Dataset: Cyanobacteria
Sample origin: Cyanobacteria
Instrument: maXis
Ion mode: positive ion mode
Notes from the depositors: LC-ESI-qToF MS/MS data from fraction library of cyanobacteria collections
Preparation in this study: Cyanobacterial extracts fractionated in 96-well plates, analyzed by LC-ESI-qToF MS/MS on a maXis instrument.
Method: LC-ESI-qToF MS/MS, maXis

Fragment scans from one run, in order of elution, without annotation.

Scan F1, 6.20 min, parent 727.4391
strong (>30%): 147.0845 158.0215 162.9452 167.0688 223.0184 226.9495 228.1146 232.1451 275.1663 289.1457 315.1934 328.1858 336.2568 345.8568 349.2144 375.2127 384.1825 386.2666 388.1207 399.1686 401.2389 408.2456 419.1747 421.1944 436.2761 449.1921 449.3632 463.2561 547.0816 585.7738 634.8316 688.3921 701.1972 703.8981 723.5703 725.0700

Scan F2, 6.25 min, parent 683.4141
strong (>30%): 110.0383 135.0043 183.1096 237.0858 257.0652 265.9995 289.1144 301.1465 302.9819 313.2099 324.2130 331.2240 337.1067 359.2253 365.1604 373.1943 388.2529 390.1218 401.2280 401.2856 402.2231 404.2752 430.9289 449.1890 485.1435 551.3383 582.8328 585.8004 587.2620 621.0456 629.3658 637.7465 637.7968 662.4513 680.5695 681.4915

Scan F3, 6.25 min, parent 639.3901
strong (>30%): 158.9681 170.0993 192.1100 199.1046 206.0271 217.0868 225.0941 248.1425 249.2158 277.9589 290.1373 301.1407 302.1447 303.1344 304.1574 315.1915 331.1965 332.1918 333.1956 336.2778 350.1960 359.2555 361.2032 361.2317 363.2140 385.2470 415.1212 449.9992 487.0830 503.1977 553.2914 553.3448 570.3030 574.8080 621.4970 635.4480

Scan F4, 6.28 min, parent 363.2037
strong (>30%): 107.0831 119.0830 131.0880 144.0872 158.9655 159.1035 176.8936 185.1360 195.1256 197.1352 201.1230 227.1799 237.1255 239.1771 261.1785 263.1732 263.8678 264.2105 274.1890 286.3123 287.8398 295.1998 299.2037 301.1439 302.1386 303.1515 305.2341 316.1894 331.2346 336.2483 343.2585 345.2340 347.2448 360.9169 361.1862 361.2359

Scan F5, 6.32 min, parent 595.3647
strong (>30%): 315.1934
medium (5-30%): 123.9421 158.9605 191.0027 198.0752 199.1101 203.0271 236.1275 254.9920 259.0985 265.1431 292.2462 316.1969 331.2021 347.1782 361.8742 362.4461 375.1884 395.1978 399.0202 456.2222 458.8786 469.2426 472.2591 479.0954 506.9366 509.2751 510.2657 525.1328 541.3738 543.4874 550.8101 552.1982 591.3436 591.4646 592.3071

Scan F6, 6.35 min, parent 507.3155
strong (>30%): 128.1156 171.0690 172.0726 184.1048 184.1480 199.0991 215.0859 218.9176 221.1494 231.0905 238.9497 259.0219 292.9171 333.1285 360.2711 365.1378 421.2137 435.2407 441.3111 494.9639

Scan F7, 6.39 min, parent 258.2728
strong (>30%): 74.0030 119.0852 123.1148 131.0858 133.0894 148.1189 165.0448 169.0988 178.9404 181.0792 189.1698 207.1798 209.0086 219.2179 220.2238 239.9257 240.9626 245.0141 245.1263 246.1463 256.2610 256.2998

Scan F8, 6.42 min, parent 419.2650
strong (>30%): 93.0675 105.0131 140.0805 155.0701 167.0295 203.0808 245.1199 253.0886 299.1623 333.1647 371.6806 376.1987 377.1528 377.1876 378.9444 417.2323

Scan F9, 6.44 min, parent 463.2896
strong (>30%): 60.0609 156.0782 165.0603 201.0725 209.0203 215.0859 216.0970 242.2900 295.1558 302.1478 323.1570 337.1627 359.2935 377.1922 380.2907 419.1787 425.1196 461.1799 461.2825

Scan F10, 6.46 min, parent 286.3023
strong (>30%): 116.1135 121.1027 126.0940 127.1511 147.1132 148.0004 159.0836 159.1213 172.8410 197.1242 209.1469 220.9334 225.1062 225.1599 240.9906 241.1574 257.0111 263.1380 267.1076 268.3006 281.9115 284.3316
medium (5-30%): 133.0000 139.9865 172.0961 210.0026 226.0058 227.2102 243.0774 244.0589 267.2182 268.2570 280.9366 284.2979

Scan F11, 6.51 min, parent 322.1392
strong (>30%): 105.0703 171.0655 180.0700 319.2247 320.2277
medium (5-30%): 106.0703 121.0692 178.1295 182.0655 189.0791 197.0980 207.1399 209.0922 221.1139 223.2557 225.1343 244.8991 247.1685 255.1957 277.1732 281.0967 283.1242 285.2764 287.1436 291.1077 296.1858 303.2447 314.1582 319.2619 320.1997

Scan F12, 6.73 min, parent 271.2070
strong (>30%): 97.0647 113.9617 115.9590 128.0682 140.1065 152.1326 156.9645 158.9571 161.1409 168.1014 208.0710 211.1461 211.9855 221.2232 224.9567 230.1111 249.1243 254.2807 265.1529 269.2388 269.3074

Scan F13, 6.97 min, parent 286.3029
strong (>30%): 284.3310
medium (5-30%): 113.0627 127.8971 141.1190 144.1040 164.1512 175.1379 180.0897 201.0357 203.1823 209.1122 209.1497 210.1525 220.2652 220.9413 231.0904 242.1040 244.9737 255.1161 257.1194 261.1690 268.2993 269.2520 269.3038 270.1442 284.2131 284.2942

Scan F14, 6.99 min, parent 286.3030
strong (>30%): 165.1291 171.1391 244.1147 284.2921 284.3329
medium (5-30%): 93.0714 148.1819 164.8658 186.9890 225.1209 229.1562 255.1096 255.2050 259.8936 262.0155 267.2082

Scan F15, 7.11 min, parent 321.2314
strong (>30%): 110.9522 146.1010 157.0867 160.1295 227.1808 233.0702 235.2019 255.1733 259.2108 278.1481 309.1795 319.1412 319.1693 319.2226

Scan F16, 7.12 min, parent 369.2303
strong (>30%): 106.0908 107.0832 121.1026 143.9655 187.0544 219.9050 225.0404 241.2006 256.9312 261.2108 291.1733 304.9632 306.1773 308.1411 309.1645 309.2181 324.3277 327.0862 329.0765 331.1769 331.2312 346.0964 349.0907 351.1649 351.2657 354.3735 367.2230 367.2665

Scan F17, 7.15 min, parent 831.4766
strong (>30%): 427.2472 428.2432
medium (5-30%): 163.1150 267.2148 285.2224 286.2266 288.9236 307.2041 367.2247 368.2255 429.2530
weak (<5%): 121.1004 135.1174 151.1132 161.1347 171.1183 177.1718 187.1496 225.1667 226.1733 241.1882 243.1703 296.9224 297.1900 303.1897 308.2147 370.2244 397.7928 405.2381 427.2986 428.1900 429.3026 430.2690 479.2828 487.2893 695.8615

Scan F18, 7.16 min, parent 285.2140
strong (>30%): 96.8923 113.1410 120.9296 122.1056 129.0702 133.1009 143.0857 143.1095 147.0841 149.1331 151.1083 154.9984 159.1212 169.0989 171.1183 173.0962 173.1340 175.1114 177.1321 185.1349 187.1174 199.0372 201.1260 201.1824 215.1383 229.1702 238.1687 239.1803 241.1895 243.1718 243.2014 257.2247 267.2097 268.3016 283.1871 283.2294

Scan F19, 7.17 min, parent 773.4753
strong (>30%): 367.2241 427.2452
medium (5-30%): 163.1132 285.2229 307.2031 308.2025 368.2274 369.2416 428.2480 429.2476 771.4919
weak (<5%): 121.1004 147.1154 148.1214 149.1356 151.1076 157.0992 159.1174 171.1131 173.1314 175.1512 177.1236 211.1450 217.1542 257.1896 257.2268 265.0492 267.2168 286.2231 346.9261 367.2817 369.1797 370.2476 417.1186 427.3435 706.0307

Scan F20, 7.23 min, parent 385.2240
strong (>30%): 298.1892 339.1927
medium (5-30%): 91.0683 141.0717 145.1164 164.0747 181.0838 184.8886 189.1452 191.1018 192.1085 204.1081 210.0890 212.0726 212.1247 217.1206 218.1274 221.1155 232.1475 244.1399 247.1296 257.1515 258.1551 261.1383 269.1116 297.1793 315.1915 330.3408 340.1960 344.8239 347.1524 367.2186 368.2294 380.8184 383.2187 383.3548

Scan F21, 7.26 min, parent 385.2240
strong (>30%): 339.1940 340.1946
medium (5-30%): 129.0544 133.1239 177.0869 181.0851 198.1089 203.1122 217.1171 230.1271 251.1675 257.1509 258.1552 261.1498 281.1901 297.1774 298.1866 300.1962 313.1787 327.1942 355.1925 367.2248 368.2356 371.2236 383.2177
weak (<5%): 152.0804 152.1130 183.0826 211.1837 213.1230 255.1860 273.1455 285.2359 287.1693 301.2074 356.1932

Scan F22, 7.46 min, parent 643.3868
strong (>30%): 341.1785 342.1820
medium (5-30%): 215.0303 302.1649 343.1873 347.1935 348.2026 359.1824 639.4185 640.4067
weak (<5%): 154.0805 174.1516 193.0463 199.1692 203.0357 225.7425 235.7363 275.1127 305.2343 310.2092 319.2233 339.1634 340.6567 340.7302 343.2319 344.1059 344.2296 345.1764 346.1704 361.2386 458.2437 527.3768 559.1745 576.3597 622.4548 641.3299

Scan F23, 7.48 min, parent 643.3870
strong (>30%): 341.1796
medium (5-30%): 93.0694 233.0852 245.0638 327.2262 342.1819 343.1770 343.2252 347.1929 348.2047 359.1914 640.4046
weak (<5%): 138.9850 145.1019 163.1123 196.1165 209.0344 314.0202 325.1959 341.0717 344.2325 360.1913 361.0870 363.1776 455.3170 576.3879 629.4401 639.3970

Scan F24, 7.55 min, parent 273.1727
strong (>30%): 212.2059 230.2206 255.9209
medium (5-30%): 135.1176 136.1328 138.1371 142.1208 201.0385 212.1334 221.2795 228.1530 229.1998 231.2326 235.1286 248.2356 271.0833

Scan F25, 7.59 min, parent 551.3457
strong (>30%): 323.1964
medium (5-30%): 113.9780 121.0327 128.0053 135.9959 142.0592 154.0140 155.9863 166.9733 188.9730 199.0935 206.0672 215.0188 227.1473 253.0809 253.1746 260.0608 279.1028 282.1282 283.0589 283.1341 284.1281 301.1433 302.1548 323.2465 324.2004 326.2061 340.1907 347.1712 468.1900 487.2503 511.3347 529.3484 548.2169 549.2776 549.4058

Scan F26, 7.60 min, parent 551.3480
strong (>30%): 323.1949 324.2018
medium (5-30%): 113.9767 127.9782 142.0141 154.0386 154.9762 174.0335 177.1798 180.1646 193.0630 204.9829 227.0632 231.0814 238.1811 257.1962 267.0815 281.1208 285.1352 291.1383 301.1350 301.1661 301.3560 314.1144 317.1850 319.1551 324.7509 337.1580 344.2196 345.2122 435.3651 477.2989 505.3252 510.3421 544.3790 549.2750

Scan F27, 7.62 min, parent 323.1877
strong (>30%): 145.1019 190.1427 210.1668 247.1996 253.0730 263.1991 277.1829 279.0282 282.2121 285.1777 299.2038 303.1827 318.1744 321.1935 321.2423

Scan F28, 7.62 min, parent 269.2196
strong (>30%): 229.2156
medium (5-30%): 121.1026 125.0969 147.1179 167.1505 211.2054 213.1593 230.2210 247.2271 249.1937 269.2234
weak (<5%): 97.1020 112.0871 117.0890 119.0800 120.9778 123.1173 137.1296 138.8537 145.1033 157.1041 163.1480 173.1550 185.0753 195.1146 201.1146 203.1831 206.1384 211.1481 212.2084 227.2070 247.0901 251.0381 251.2021 267.1153 267.2065

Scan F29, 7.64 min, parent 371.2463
strong (>30%): 309.2198 310.2245
medium (5-30%): 269.2285 311.2253 369.2422
weak (<5%): 97.9688 113.0924 121.0567 123.1193 129.0724 135.1168 148.1187 149.1311 156.0981 159.1180 164.1232 167.9905 173.1315 175.1482 183.1160 185.1323 189.1613 195.7769 200.1507 201.1669 213.1637 214.9991 241.2029 252.2095 261.2849 261.8932 266.1943 306.3516 312.2349 325.1311 333.1489

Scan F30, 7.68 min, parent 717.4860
strong (>30%): 309.2177 369.2390 370.2436 371.2556
medium (5-30%): 147.1107 193.1680 217.1983 226.9563 240.8947 243.2046 269.2259 298.8255 310.2218 311.2196 367.2163 368.2253 369.9374 372.2598 373.2252 373.2679 426.7787 447.9246 504.2520 561.3982 692.1131 702.8458
weak (<5%): 370.1467

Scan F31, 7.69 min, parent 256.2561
strong (>30%): 84.1035 93.0674 102.0927 127.1463 144.1396 147.1225 181.1272 183.9828 189.1585 196.9171 199.1632 213.1600 213.9660 224.1273 229.2211 253.0568

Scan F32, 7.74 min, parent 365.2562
strong (>30%): 153.0717 179.0867 262.8407 286.3123 299.2140 317.1811 325.2141 363.1616 363.2520
medium (5-30%): 129.0498 158.9705 171.0245 172.1403 205.1562 209.1121 213.1606 223.1543 226.9541 227.8343 237.1622 269.2267 277.0470 285.1517 287.3112 296.1956 299.7134 301.0103 318.2027 326.2030 349.3396 363.2193

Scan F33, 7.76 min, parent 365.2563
strong (>30%): 115.0756 140.9606 158.9633 217.1601 226.9541 247.1746 261.1979 263.2088 266.8765 286.2249 296.9053 307.8581 308.0467 325.2160 333.7497 337.2017 362.6963 363.1647 363.2492
medium (5-30%): 126.9693 165.0959 216.9226 232.1050 239.2449 246.1713 252.8831 279.1014 286.3087 309.2180 319.2297 323.1567 324.8798 327.0393 327.2265 339.8821 363.2916

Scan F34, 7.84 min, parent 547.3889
strong (>30%): 293.1779 311.1884 329.1976
medium (5-30%): 133.0022 154.0188 172.1064 186.1599 221.1907 244.7495 250.1529 255.1796 263.1313 274.2090 286.2822 294.1801 299.2039 310.1461 312.1576 312.1927 313.1978 313.9535 329.0760 329.2456 330.2120 378.2401 414.2377 489.1274 504.3993 533.2776 544.1234
weak (<5%): 531.4409 545.3647

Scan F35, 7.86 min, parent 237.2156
strong (>30%): 121.1031 123.1171 135.1171 219.2087 220.2098
medium (5-30%): 104.1442 109.1027 111.0802 113.0945 128.0683 137.1275 139.1434 149.1283 151.1450 156.0557 160.9187 163.1226 163.1480 167.0657 167.1408 177.1608 189.1616 193.0380 194.1109 195.1730 214.0861

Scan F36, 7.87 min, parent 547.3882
strong (>30%): 293.1778 311.1904 329.1992
medium (5-30%): 123.0840 231.0964 294.1813 295.2061 299.2022 312.1935 313.1966 315.1877 330.2021 401.3294 422.2026 466.5503
weak (<5%): 155.0381 183.0799 195.0701 209.0892 213.1840 217.1953 227.0811 237.2167 239.0849 256.2330 271.0785 291.1653 314.1792 352.2211 389.2024 394.2047 451.3300 503.3539 545.2228 545.3474

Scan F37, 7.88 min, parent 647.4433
strong (>30%): 299.1954 371.2573
medium (5-30%): 143.9607 169.0859 174.0308 225.0075 248.1957 252.1051 277.2161 282.0684 299.1041 300.1976 301.1715 303.1759 308.1432 309.1430 326.1510 349.1613 368.2359 371.3336 372.2585 562.3640 563.3870 564.3781 565.3566 607.0006 635.8279 645.3025
weak (<5%): 132.0331 226.0626 227.9516 270.0919 307.1287 340.1096 369.2432 588.4098

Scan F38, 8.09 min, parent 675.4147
strong (>30%): 349.2125
medium (5-30%): 71.9966 109.9776 110.9523 133.1033 136.1212 143.0810 183.1204 219.1075 223.1665 242.0607 247.1373 247.2030 255.1162 285.2193 291.2402 311.2618 313.1783 340.1943 343.1815 345.2344 350.2108 351.2196 352.2081 355.1745 368.1941 369.2450 371.1731 437.2358 454.2141 585.2379 611.4121 631.4498 653.4802 654.4453 656.4445

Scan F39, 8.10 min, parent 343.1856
strong (>30%): 146.1058 150.0630 151.1499 159.0408 161.0965 162.9930 175.0378 181.1060 183.0330 189.1643 192.0466 205.0826 206.0585 221.1522 224.0711 229.0708 233.0854 233.1249 250.1592 263.0668 269.1572 273.1225 287.2374 287.2664 287.3135 292.6887 305.2514 306.2574 318.1248 341.2672
medium (5-30%): 93.0714 149.1307 157.0967 163.1455 227.1741 253.1078

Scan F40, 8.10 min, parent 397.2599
strong (>30%): 163.1201 168.0059 199.0737 209.1324 222.1596 235.0310 243.1269 259.2492 264.0846 269.0887 275.0434 299.1764 301.2073 311.2932 344.2217 351.1649 353.0620 357.2665 368.3161 394.2108 395.1755 395.2073 395.4069
